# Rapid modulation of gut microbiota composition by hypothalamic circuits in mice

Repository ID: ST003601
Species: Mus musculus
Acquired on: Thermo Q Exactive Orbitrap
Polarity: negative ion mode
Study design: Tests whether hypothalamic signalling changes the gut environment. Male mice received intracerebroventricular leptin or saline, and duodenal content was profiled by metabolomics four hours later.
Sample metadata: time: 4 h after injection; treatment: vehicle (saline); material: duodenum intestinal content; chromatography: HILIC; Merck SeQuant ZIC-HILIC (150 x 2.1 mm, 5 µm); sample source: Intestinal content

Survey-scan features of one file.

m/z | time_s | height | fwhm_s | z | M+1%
239.0774 | 283 | 4.6e5 | 26 | - | -
134.0485 | 283 | 4.6e5 | 17 | - | -
255.0722 | 283 | 2.6e5 | 26 | - | -
113.0257 | 283 | 2.6e5 | 20 | - | -
276.9886 | 283 | 1.8e5 | 16 | - | -
132.0315 | 283 | 1.6e5 | 23 | - | -
101.0255 | 283 | 1.0e5 | 26 | - | -
100.0049 | 283 | 9.4e4 | 33 | - | -
499.2728 | 283 | 8.9e4 | 23 | - | -
308.0812 | 283 | 7.5e4 | 29 | - | -
127.0162 | 283 | 7.4e4 | 46 | - | -
347.1352 | 283 | 7.3e4 | 23 | - | -
721.5041 | 283 | 5.5e4 | 20 | - | -
509.2389 | 283 | 4.8e4 | 20 | - | -
139.0160 | 283 | 3.8e4 | 46 | - | -
479.2284 | 283 | 3.8e4 | 23 | - | -
647.3450 | 283 | 3.0e4 | 23 | - | -
163.0623 | 286 | 2.7e5 | 23 | - | -
162.9835 | 286 | 1.6e5 | 82 | - | -
133.0519 | 286 | 1.3e5 | 36 | - | -
182.0467 | 286 | 1.3e5 | 36 | - | -
134.8959 | 286 | 9.2e4 | 26 | - | -
140.0366 | 286 | 7.5e4 | 59 | - | -
126.0209 | 286 | 7.5e4 | 46 | - | -
112.9911 | 286 | 6.8e4 | 88 | - | -
148.0251 | 286 | 6.8e4 | 59 | - | -
126.9063 | 286 | 5.6e4 | 33 | - | -
145.0631 | 286 | 5.1e4 | 20 | - | -
84.9437 | 286 | 5.0e4 | 39 | - | -
329.0829 | 286 | 4.9e4 | 49 | - | -
330.1309 | 286 | 4.7e4 | 26 | - | -
325.1843 | 286 | 4.3e4 | 75 | - | -
182.9694 | 286 | 3.0e4 | 39 | - | -
134.8662 | 290 | 7.1e5 | 23 | - | -
291.0832 | 290 | 5.3e5 | 17 | 1 | 15
66.0097 | 290 | 3.7e5 | 62 | - | -
169.0516 | 290 | 3.2e5 | 33 | 1 | 9
250.0680 | 290 | 3.1e5 | 20 | - | -
136.8644 | 290 | 2.7e5 | 23 | - | -
83.0255 | 290 | 2.6e5 | 43 | - | -
281.0544 | 290 | 2.4e5 | 13 | - | -
245.0779 | 290 | 2.4e5 | 13 | - | -
99.0097 | 290 | 2.1e5 | 43 | - | -
96.0099 | 290 | 1.7e5 | 49 | - | -
223.0499 | 290 | 1.6e5 | 13 | - | -
142.9997 | 290 | 1.5e5 | 30 | - | -
90.9818 | 290 | 1.3e5 | 13 | - | -
308.0731 | 290 | 1.3e5 | 13 | - | -
236.0602 | 290 | 1.2e5 | 16 | - | -
186.0417 | 290 | 1.2e5 | 20 | - | -
72.9933 | 290 | 9.2e4 | 36 | - | -
138.0320 | 290 | 9.0e4 | 33 | - | -
84.0096 | 290 | 8.0e4 | 46 | - | -
166.0156 | 290 | 8.0e4 | 52 | - | -
165.0315 | 290 | 7.9e4 | 62 | - | -
507.2226 | 290 | 7.7e4 | 26 | - | -
417.1990 | 290 | 7.6e4 | 13 | - | -
82.9465 | 290 | 6.7e4 | 49 | - | -
114.9911 | 290 | 6.6e4 | 59 | - | -
114.0209 | 290 | 6.2e4 | 43 | - | -
210.0414 | 290 | 6.1e4 | 23 | - | -
118.9054 | 290 | 5.5e4 | 72 | - | -
136.0528 | 290 | 5.5e4 | 124 | - | -
159.0674 | 290 | 5.4e4 | 52 | - | -
166.0519 | 290 | 5.3e4 | 39 | - | -
85.0048 | 290 | 5.3e4 | 62 | - | -
191.0572 | 290 | 5.2e4 | 49 | - | -
225.0463 | 290 | 4.9e4 | 16 | - | -
88.0045 | 290 | 4.3e4 | 134 | - | -
188.9505 | 290 | 4.2e4 | 23 | - | -
251.0410 | 290 | 4.2e4 | 62 | - | -
137.0004 | 290 | 4.2e4 | 85 | - | -
162.0319 | 290 | 4.0e4 | 33 | - | -
221.0306 | 290 | 3.9e4 | 36 | - | -
121.0308 | 290 | 3.8e4 | 88 | - | -
146.0371 | 290 | 3.5e4 | 85 | - | -
186.0781 | 290 | 3.1e4 | 29 | - | -
120.9025 | 290 | 3.0e4 | 29 | - | -
363.1297 | 290 | 3.0e4 | 20 | - | -
165.0204 | 290 | 2.8e4 | 13 | - | -
127.0414 | 290 | 2.7e4 | 29 | - | -
103.0047 | 293 | 5.7e5 | 43 | - | -
175.0257 | 293 | 5.3e5 | 43 | - | -
207.0516 | 293 | 3.7e5 | 23 | 1 | 10
570.3108 | 293 | 2.6e5 | 23 | 1 | 27
154.9998 | 293 | 2.4e5 | 36 | - | -
259.0223 | 293 | 2.2e5 | 20 | - | -
157.0283 | 293 | 2.1e5 | 13 | - | -
211.0291 | 293 | 2.0e5 | 30 | - | -
189.0414 | 293 | 1.9e5 | 20 | - | -
167.0571 | 293 | 1.9e5 | 13 | - | -
168.0160 | 293 | 1.6e5 | 26 | - | -
297.0461 | 293 | 1.5e5 | 30 | - | -
286.0413 | 293 | 1.4e5 | 23 | - | -
235.0827 | 293 | 1.4e5 | 26 | - | -
556.3317 | 293 | 1.1e5 | 23 | - | -
332.1464 | 293 | 1.1e5 | 13 | - | -
241.0124 | 293 | 1.0e5 | 33 | - | -
191.0203 | 293 | 9.2e4 | 30 | - | -
243.9924 | 293 | 9.1e4 | 23 | - | -
138.0209 | 293 | 8.7e4 | 39 | - | -
80.9656 | 293 | 8.3e4 | 26 | - | -
185.0140 | 293 | 8.3e4 | 20 | - | -
702.3662 | 293 | 7.6e4 | 13 | - | -
265.1475 | 293 | 6.9e4 | 39 | - | -
238.0206 | 293 | 6.5e4 | 26 | - | -
155.8753 | 293 | 6.4e4 | 20 | - | -
160.0626 | 293 | 6.2e4 | 52 | - | -
501.2306 | 293 | 5.7e4 | 13 | - | -
483.2229 | 293 | 5.5e4 | 16 | - | -
205.0723 | 293 | 5.5e4 | 26 | - | -
318.9631 | 293 | 5.3e4 | 36 | - | -
243.0092 | 293 | 5.3e4 | 39 | - | -
171.0309 | 293 | 5.1e4 | 13 | - | -
195.0341 | 293 | 5.1e4 | 36 | - | -
198.0418 | 293 | 4.9e4 | 16 | - | -
164.0477 | 293 | 4.8e4 | 30 | - | -
125.0005 | 293 | 4.6e4 | 52 | - | -
110.9771 | 293 | 4.5e4 | 23 | - | -
137.0255 | 293 | 4.2e4 | 82 | - | -
163.9094 | 293 | 4.2e4 | 13 | - | -
639.3760 | 293 | 4.0e4 | 56 | - | -
249.0612 | 293 | 4.0e4 | 20 | - | -
163.0161 | 293 | 4.0e4 | 46 | - | -
232.9318 | 293 | 3.9e4 | 16 | - | -
140.9875 | 293 | 3.8e4 | 39 | - | -
210.0265 | 293 | 3.7e4 | 26 | - | -
154.0271 | 293 | 3.4e4 | 36 | - | -
173.0474 | 293 | 3.2e4 | 46 | - | -
115.0162 | 293 | 3.2e4 | 29 | - | -
256.0755 | 293 | 2.7e4 | 17 | - | -
138.0571 | 293 | 2.7e4 | 23 | - | -
245.1143 | 296 | 5.6e5 | 17 | - | -
404.1926 | 296 | 4.1e5 | 13 | 1 | 20
231.9319 | 296 | 2.6e5 | 36 | - | -
245.9840 | 296 | 1.8e5 | 46 | - | -
237.0255 | 296 | 1.6e5 | 49 | - | -
211.0021 | 296 | 1.5e5 | 20 | - | -
160.8430 | 296 | 1.5e5 | 17 | - | -
161.0465 | 296 | 1.4e5 | 36 | - | -
162.8402 | 296 | 1.3e5 | 17 | - | -
308.1096 | 296 | 1.3e5 | 20 | - | -
738.5081 | 296 | 1.3e5 | 23 | 1 | 49
211.0467 | 296 | 1.2e5 | 23 | - | -
255.0884 | 296 | 1.2e5 | 16 | - | -
289.0150 | 296 | 1.1e5 | 30 | - | -
411.1080 | 296 | 1.1e5 | 13 | - | -
122.9771 | 296 | 1.0e5 | 33 | - | -
236.0053 | 296 | 9.2e4 | 30 | - | -
89.0222 | 296 | 8.1e4 | 43 | - | -
208.9862 | 296 | 7.3e4 | 33 | - | -
268.0306 | 296 | 6.8e4 | 30 | - | -
153.0239 | 296 | 6.5e4 | 20 | - | -
740.5236 | 296 | 6.4e4 | 17 | - | -
109.0420 | 296 | 6.4e4 | 56 | - | -
138.9719 | 296 | 5.9e4 | 33 | - | -
187.0268 | 296 | 5.6e4 | 17 | - | -
192.0345 | 296 | 5.5e4 | 49 | - | -
158.0106 | 296 | 5.4e4 | 33 | - | -
232.9630 | 296 | 4.4e4 | 17 | - | -
189.0048 | 296 | 4.3e4 | 20 | - | -
63.9925 | 296 | 4.1e4 | 49 | - | -
403.1842 | 296 | 3.9e4 | 23 | - | -
392.1751 | 296 | 3.8e4 | 39 | - | -
547.2932 | 296 | 3.5e4 | 17 | - | -
187.9424 | 296 | 3.4e4 | 26 | - | -
136.9755 | 296 | 3.3e4 | 33 | - | -
196.9766 | 296 | 3.0e4 | 20 | - | -
421.1363 | 299 | 7.7e5 | 16 | 1 | 18
80.9752 | 299 | 6.4e5 | 75 | - | -
291.0984 | 299 | 6.2e5 | 16 | 1 | 11
228.9826 | 299 | 2.2e5 | 226 | - | -
159.0309 | 299 | 1.9e5 | 30 | - | -
375.1315 | 299 | 1.7e5 | 16 | - | -
225.0078 | 299 | 1.6e5 | 33 | - | -
90.9809 | 299 | 1.5e5 | 16 | - | -
96.9611 | 299 | 1.1e5 | 46 | - | -
73.0296 | 299 | 1.1e5 | 46 | - | -
530.2786 | 299 | 9.8e4 | 33 | 1 | 46
209.0674 | 299 | 9.1e4 | 23 | - | -
139.0049 | 299 | 8.7e4 | 39 | - | -
177.0414 | 299 | 8.0e4 | 33 | - | -
465.2985 | 299 | 7.9e4 | 20 | - | -
467.1885 | 299 | 7.6e4 | 13 | - | -
212.9995 | 299 | 7.1e4 | 39 | - | -
305.0126 | 299 | 6.8e4 | 23 | - | -
112.9828 | 299 | 6.7e4 | 52 | - | -
577.1600 | 299 | 6.2e4 | 30 | - | -
211.0827 | 299 | 5.7e4 | 23 | - | -
199.0383 | 299 | 5.6e4 | 30 | - | -
131.0726 | 299 | 5.4e4 | 46 | - | -
311.1684 | 299 | 5.3e4 | 79 | - | -
73.9708 | 299 | 4.4e4 | 75 | - | -
715.5128 | 299 | 4.2e4 | 23 | - | -
134.0374 | 299 | 3.6e4 | 46 | - | -
226.0579 | 299 | 2.9e4 | 23 | - | -
126.9535 | 299 | 2.6e4 | 26 | - | -
61.9864 | 303 | 9.9e4 | 20 | - | -
110.0260 | 303 | 7.3e4 | 30 | - | -
182.9246 | 303 | 6.2e4 | 69 | - | -
228.9019 | 303 | 4.2e4 | 137 | - | -
133.9965 | 303 | 2.9e4 | 33 | - | -
756.3414 | 306 | 6.6e5 | 16 | 1 | 46
333.0940 | 306 | 4.6e5 | 16 | - | -
182.9824 | 306 | 3.7e5 | 66 | - | -
357.0554 | 306 | 3.6e5 | 16 | - | -
539.1806 | 306 | 1.8e5 | 20 | - | -
371.0056 | 306 | 1.6e5 | 16 | - | -
373.0027 | 306 | 1.2e5 | 13 | - | -
200.0570 | 306 | 1.2e5 | 13 | - | -
91.0290 | 306 | 9.2e4 | 20 | - | -
391.0997 | 306 | 8.8e4 | 13 | - | -
126.0321 | 306 | 7.0e4 | 33 | - | -
150.9781 | 306 | 6.6e4 | 13 | - | -
137.0005 | 306 | 5.3e4 | 46 | - | -
244.0592 | 306 | 5.2e4 | 16 | - | -
228.0516 | 306 | 4.2e4 | 36 | - | -
328.0787 | 306 | 3.5e4 | 13 | - | -
257.0527 | 309 | 7.9e5 | 13 | - | -
664.3028 | 309 | 4.4e5 | 16 | 1 | 31
187.0037 | 309 | 2.3e5 | 16 | - | -
197.0323 | 309 | 2.1e5 | 13 | - | -
229.0063 | 309 | 2.0e5 | 121 | - | -
265.0188 | 309 | 1.7e5 | 13 | - | -
362.1028 | 309 | 1.6e5 | 20 | - | -
108.0213 | 309 | 1.2e5 | 13 | - | -
241.0583 | 309 | 1.1e5 | 16 | - | -
126.9303 | 309 | 6.6e4 | 101 | - | -
239.0595 | 309 | 5.2e4 | 36 | - | -
106.0058 | 309 | 5.1e4 | 151 | - | -
194.9895 | 309 | 4.8e4 | 166 | - | -
204.0704 | 309 | 4.6e4 | 42 | - | -
398.0791 | 309 | 4.5e4 | 13 | - | -
569.3326 | 309 | 4.3e4 | 20 | - | -
122.0261 | 309 | 3.1e4 | 62 | - | -
182.9980 | 313 | 2.8e5 | 62 | - | -
91.9907 | 313 | 1.6e5 | 20 | - | -
151.0356 | 313 | 1.5e5 | 13 | - | -
437.2672 | 313 | 1.2e5 | 20 | - | -
269.0661 | 313 | 1.2e5 | 20 | - | -
151.0163 | 313 | 1.1e5 | 23 | - | -
158.0469 | 313 | 1.0e5 | 23 | - | -
615.3399 | 313 | 7.8e4 | 16 | - | -
714.5091 | 313 | 7.2e4 | 29 | - | -
151.9999 | 313 | 5.0e4 | 75 | - | -
366.9847 | 316 | 1.1e5 | 39 | - | -
229.0103 | 316 | 9.2e4 | 82 | - | -
188.0935 | 316 | 8.4e4 | 13 | - | -
767.5457 | 316 | 3.1e4 | 29 | - | -
228.9851 | 319 | 1.9e5 | 29 | - | -
85.0299 | 319 | 1.5e5 | 39 | - | -
236.0528 | 319 | 7.6e4 | 13 | - | -
244.9858 | 319 | 5.2e4 | 29 | - | -
134.8959 | 319 | 5.1e4 | 20 | - | -
155.0474 | 319 | 4.9e4 | 49 | - | -
171.0787 | 319 | 3.1e4 | 36 | - | -
161.0112 | 319 | 2.6e4 | 16 | - | -
163.0623 | 322 | 4.2e5 | 16 | - | -
134.8663 | 322 | 3.1e5 | 33 | - | -
111.0101 | 322 | 2.0e5 | 49 | - | -
136.8643 | 322 | 1.7e5 | 33 | - | -
187.0986 | 322 | 3.8e4 | 33 | - | -
339.2002 | 322 | 2.3e4 | 16 | - | -
132.8691 | 326 | 5.8e5 | 26 | - | -
239.9974 | 326 | 1.5e5 | 36 | - | -
150.9926 | 326 | 6.7e4 | 226 | - | -
183.0560 | 326 | 5.9e4 | 92 | - | -
688.3037 | 326 | 4.5e4 | 16 | - | -
145.0154 | 329 | 6.2e5 | 16 | - | -
91.0015 | 332 | 6.8e5 | 55 | - | -
230.9976 | 332 | 5.1e5 | 52 | 1 | 8
182.9219 | 332 | 5.0e4 | 66 | - | -
185.0574 | 332 | 4.2e4 | 13 | - | -
690.3199 | 332 | 3.0e4 | 23 | - | -
91.9909 | 335 | 1.4e5 | 16 | - | -
245.0779 | 335 | 6.0e4 | 13 | - | -
178.0520 | 335 | 3.5e4 | 23 | - | -
71.7951 | 335 | 2.9e4 | 36 | - | -
125.0368 | 335 | 2.2e4 | 36 | - | -
706.3133 | 339 | 1.4e5 | 46 | 1 | 40
514.3586 | 339 | 1.1e5 | 29 | - | -
246.9921 | 339 | 4.6e4 | 39 | - | -
140.9873 | 339 | 2.8e4 | 23 | - | -
168.9822 | 345 | 4.1e5 | 16 | - | -
91.0146 | 345 | 5.3e4 | 75 | - | -
68.9953 | 348 | 3.8e5 | 16 | - | -
514.2222 | 348 | 1.6e5 | 39 | - | -
90.9807 | 348 | 1.2e5 | 23 | - | -
408.0904 | 348 | 1.0e5 | 13 | - | -
128.5744 | 352 | 6.3e5 | 26 | - | -
515.3192 | 352 | 3.4e5 | 23 | - | -
128.8251 | 352 | 1.7e5 | 26 | - | -
271.1278 | 352 | 8.0e4 | 39 | - | -
556.3326 | 355 | 1.4e5 | 13 | - | -
547.2940 | 355 | 7.6e4 | 39 | - | -
93.0100 | 355 | 4.6e4 | 52 | - | -
100.9345 | 358 | 3.6e4 | 29 | - | -
220.9766 | 362 | 9.5e4 | 13 | - | -
191.0105 | 362 | 4.4e4 | 43 | - | -
512.3087 | 365 | 7.2e5 | 13 | 1 | 36
512.3013 | 365 | 5.6e5 | 13 | - | -
286.0026 | 365 | 3.8e5 | 13 | - | -
512.3205 | 365 | 2.4e5 | 13 | - | -
512.3319 | 365 | 1.7e5 | 13 | - | -
135.0325 | 365 | 1.5e5 | 23 | - | -
512.3421 | 365 | 1.2e5 | 13 | - | -
780.3610 | 365 | 4.0e4 | 36 | - | -
128.0705 | 368 | 5.6e5 | 20 | - | -
128.3213 | 368 | 1.5e5 | 13 | - | -
271.9030 | 368 | 8.5e4 | 13 | - | -
528.2631 | 371 | 4.4e5 | 13 | - | -
254.0143 | 371 | 2.4e5 | 26 | - | -
453.2855 | 371 | 4.2e4 | 39 | - | -
90.9852 | 371 | 3.4e4 | 23 | - | -
68.9957 | 375 | 6.1e5 | 23 | - | -
247.0934 | 375 | 5.9e5 | 13 | - | -
762.3886 | 375 | 5.0e5 | 10 | - | -
555.2736 | 375 | 4.3e5 | 13 | - | -
134.8662 | 375 | 2.7e5 | 23 | - | -
175.0256 | 375 | 2.5e5 | 29 | - | -
182.9978 | 375 | 1.9e5 | 75 | - | -
266.0626 | 375 | 1.5e5 | 10 | - | -
173.0576 | 375 | 1.1e5 | 13 | - | -
96.0099 | 375 | 6.1e4 | 23 | - | -
103.0409 | 375 | 4.7e4 | 20 | - | -
150.9925 | 375 | 4.3e4 | 52 | - | -
196.0553 | 375 | 3.7e4 | 39 | - | -
132.8690 | 378 | 3.8e5 | 20 | - | -
226.9967 | 378 | 2.7e5 | 20 | - | -
136.8642 | 378 | 1.0e5 | 20 | - | -
743.5431 | 378 | 3.9e4 | 13 | - | -
75.0089 | 381 | 1.4e5 | 29 | - | -
229.0062 | 381 | 1.2e5 | 46 | - | -
707.3164 | 381 | 1.1e5 | 13 | - | -
509.2883 | 381 | 9.1e4 | 26 | - | -
183.0003 | 381 | 8.3e4 | 23 | - | -
690.3176 | 381 | 7.1e4 | 13 | - | -
183.0051 | 381 | 6.3e4 | 39 | - | -
467.3019 | 381 | 4.7e4 | 49 | - | -
182.9234 | 381 | 4.0e4 | 49 | - | -
85.0299 | 381 | 3.8e4 | 20 | - | -
112.9894 | 381 | 3.7e4 | 26 | - | -
244.9855 | 381 | 3.4e4 | 39 | - | -
507.2728 | 384 | 3.5e5 | 13 | - | -
73.0296 | 384 | 8.0e4 | 56 | - | -
778.5770 | 384 | 7.0e4 | 20 | - | -
131.0725 | 384 | 4.3e4 | 39 | - | -
134.0188 | 388 | 5.2e5 | 36 | - | -
774.5473 | 388 | 3.2e5 | 16 | 1 | 42
135.0196 | 388 | 1.3e5 | 36 | - | -
748.5304 | 388 | 1.0e5 | 30 | - | -
514.3914 | 388 | 4.3e4 | 20 | - | -
169.0517 | 388 | 2.5e4 | 26 | - | -
746.5143 | 391 | 3.4e5 | 20 | 1 | 56
528.2984 | 391 | 2.4e5 | 16 | - | -
750.5469 | 391 | 2.2e5 | 16 | 1 | 58
91.0116 | 391 | 7.4e4 | 43 | - | -
722.5145 | 394 | 1.8e5 | 16 | 1 | 52
483.2731 | 398 | 6.2e5 | 10 | 1 | 30
762.5106 | 398 | 3.3e5 | 13 | 1 | 47
764.5261 | 398 | 2.5e5 | 17 | 1 | 39
790.5418 | 398 | 2.3e5 | 16 | 1 | 46
776.5598 | 398 | 6.8e4 | 26 | - | -
140.9874 | 398 | 6.7e4 | 26 | - | -
749.5342 | 398 | 4.0e4 | 16 | - | -
118.0172 | 398 | 3.2e4 | 30 | - | -
738.5093 | 401 | 8.3e5 | 13 | 1 | 39
151.0272 | 401 | 3.5e5 | 13 | - | -
885.5519 | 401 | 3.4e5 | 13 | 1 | 55
182.9828 | 401 | 1.3e5 | 13 | - | -
168.9822 | 401 | 5.9e4 | 20 | - | -
91.0141 | 401 | 5.3e4 | 20 | - | -
740.5241 | 404 | 6.7e5 | 13 | - | -
714.5092 | 408 | 8.4e5 | 13 | 1 | 46
194.9975 | 408 | 7.8e4 | 13 | - | -
139.0081 | 411 | 5.8e5 | 13 | - | -
80.9655 | 411 | 4.3e5 | 13 | - | -
135.0308 | 411 | 9.2e4 | 16 | - | -
91.0178 | 411 | 5.8e4 | 59 | - | -
482.2527 | 411 | 5.5e4 | 26 | - | -
861.5520 | 414 | 6.5e5 | 16 | 1 | 57
859.5351 | 414 | 1.6e5 | 16 | - | -
271.1273 | 414 | 1.4e5 | 56 | - | -
270.7443 | 414 | 4.8e4 | 23 | - | -
514.3694 | 417 | 1.7e5 | 23 | - | -
79.9531 | 417 | 4.4e4 | 26 | - | -
128.8252 | 420 | 5.2e5 | 16 | - | -
514.5969 | 420 | 3.7e5 | 23 | - | -
513.9625 | 420 | 1.6e5 | 23 | - | -
498.2497 | 420 | 1.2e5 | 13 | - | -
79.9566 | 420 | 9.8e4 | 26 | - | -
88.0045 | 420 | 4.6e4 | 82 | - | -
723.4804 | 424 | 3.5e5 | 16 | 2 | 82
287.6115 | 424 | 3.1e5 | 10 | - | -
496.2709 | 424 | 2.6e5 | 19 | - | -
513.9828 | 424 | 2.3e5 | 23 | - | -
79.9550 | 424 | 8.4e4 | 29 | - | -
537.1965 | 427 | 4.5e5 | 10 | - | -
71.0138 | 427 | 1.5e5 | 16 | - | -
180.9821 | 430 | 6.7e5 | 10 | - | -
